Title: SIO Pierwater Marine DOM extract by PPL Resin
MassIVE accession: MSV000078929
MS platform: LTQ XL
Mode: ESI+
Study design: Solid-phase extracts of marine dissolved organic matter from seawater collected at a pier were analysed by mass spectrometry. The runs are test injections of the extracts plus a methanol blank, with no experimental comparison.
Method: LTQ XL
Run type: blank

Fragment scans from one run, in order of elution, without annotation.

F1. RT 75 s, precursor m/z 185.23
pic 89.086 / 3
pic 96.121 / 6
pic 97.005 / 2
pic 125.049 / 11
pic 136.833 / 3
pic 139.165 / 3
pic 142.947 / 6
pic 149.185 / 7
pic 153.155 / 81
pic 156.162 / 4
pic 157.162 / 4
pic 167.132 / 100

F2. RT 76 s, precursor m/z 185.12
pic 88.083 / 2
pic 102.947 / 2
pic 121.030 / 2
pic 125.052 / 2
pic 137.067 / 5
pic 147.069 / 4
pic 153.189 / 100
pic 154.977 / 4
pic 157.072 / 14
pic 167.090 / 55
pic 168.196 / 5

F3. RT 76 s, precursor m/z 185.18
pic 111.119 / 2
pic 125.060 / 1
pic 129.064 / 7
pic 135.111 / 6
pic 138.107 / 2
pic 141.154 / 4
pic 144.973 / 1
pic 153.103 / 100
pic 155.144 / 2
pic 166.910 / 26

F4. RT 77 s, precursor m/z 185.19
pic 89.021 / 4
pic 110.844 / 9
pic 139.128 / 5
pic 144.864 / 3
pic 153.071 / 100
pic 167.111 / 95
pic 168.122 / 15

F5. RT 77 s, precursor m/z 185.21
pic 97.132 / 4
pic 111.035 / 5
pic 121.106 / 2
pic 125.113 / 11
pic 135.153 / 2
pic 142.089 / 9
pic 142.896 / 2
pic 145.107 / 2
pic 148.994 / 4
pic 153.097 / 100
pic 153.996 / 3
pic 157.130 / 20
pic 167.168 / 34
pic 168.164 / 5
pic 170.205 / 3

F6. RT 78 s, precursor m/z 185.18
pic 89.106 / 5
pic 111.101 / 4
pic 120.875 / 3
pic 125.066 / 12
pic 135.144 / 3
pic 137.986 / 3
pic 139.166 / 3
pic 142.908 / 2
pic 153.136 / 100
pic 157.980 / 4
pic 165.075 / 2
pic 167.140 / 85
pic 168.198 / 2

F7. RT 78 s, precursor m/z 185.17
pic 107.043 / 4
pic 124.830 / 11
pic 137.172 / 7
pic 140.116 / 6
pic 141.881 / 4
pic 143.148 / 10
pic 149.195 / 4
pic 153.121 / 100
pic 157.166 / 8
pic 167.085 / 90

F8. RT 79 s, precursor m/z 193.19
pic 85.040 / 9
pic 93.083 / 11
pic 107.111 / 6
pic 107.946 / 7
pic 108.984 / 6
pic 114.990 / 6
pic 119.066 / 7
pic 133.060 / 7
pic 135.053 / 100
pic 136.934 / 3
pic 147.076 / 12
pic 149.128 / 15
pic 150.970 / 30
pic 161.085 / 38
pic 165.089 / 21
pic 175.083 / 89

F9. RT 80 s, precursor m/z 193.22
pic 59.049 / 13
pic 81.010 / 4
pic 113.076 / 2
pic 119.137 / 8
pic 122.015 / 5
pic 131.025 / 17
pic 133.111 / 18
pic 135.032 / 100
pic 145.151 / 10
pic 147.150 / 3
pic 149.125 / 11
pic 161.074 / 35
pic 165.208 / 37
pic 175.213 / 23
pic 176.194 / 8
pic 178.137 / 21

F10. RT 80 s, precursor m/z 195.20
pic 88.889 / 8
pic 98.029 / 9
pic 121.061 / 21
pic 124.048 / 3
pic 135.126 / 62
pic 136.935 / 21
pic 151.027 / 38
pic 153.139 / 6
pic 158.883 / 3
pic 163.074 / 40
pic 168.003 / 10
pic 177.184 / 100
pic 177.847 / 5
pic 179.197 / 14

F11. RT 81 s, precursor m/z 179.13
pic 63.053 / 2
pic 117.017 / 2
pic 119.126 / 21
pic 121.064 / 48
pic 134.938 / 100
pic 137.132 / 13
pic 146.084 / 8
pic 151.013 / 32
pic 161.088 / 35

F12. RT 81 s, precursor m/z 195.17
pic 100.024 / 5
pic 109.037 / 5
pic 113.027 / 3
pic 121.034 / 11
pic 123.058 / 10
pic 133.045 / 7
pic 135.153 / 81
pic 136.865 / 41
pic 138.095 / 8
pic 139.042 / 29
pic 151.181 / 5
pic 153.049 / 12
pic 155.094 / 3
pic 159.107 / 3
pic 163.198 / 100
pic 164.010 / 13
pic 164.979 / 17
pic 167.182 / 34
pic 177.089 / 59
pic 181.055 / 7
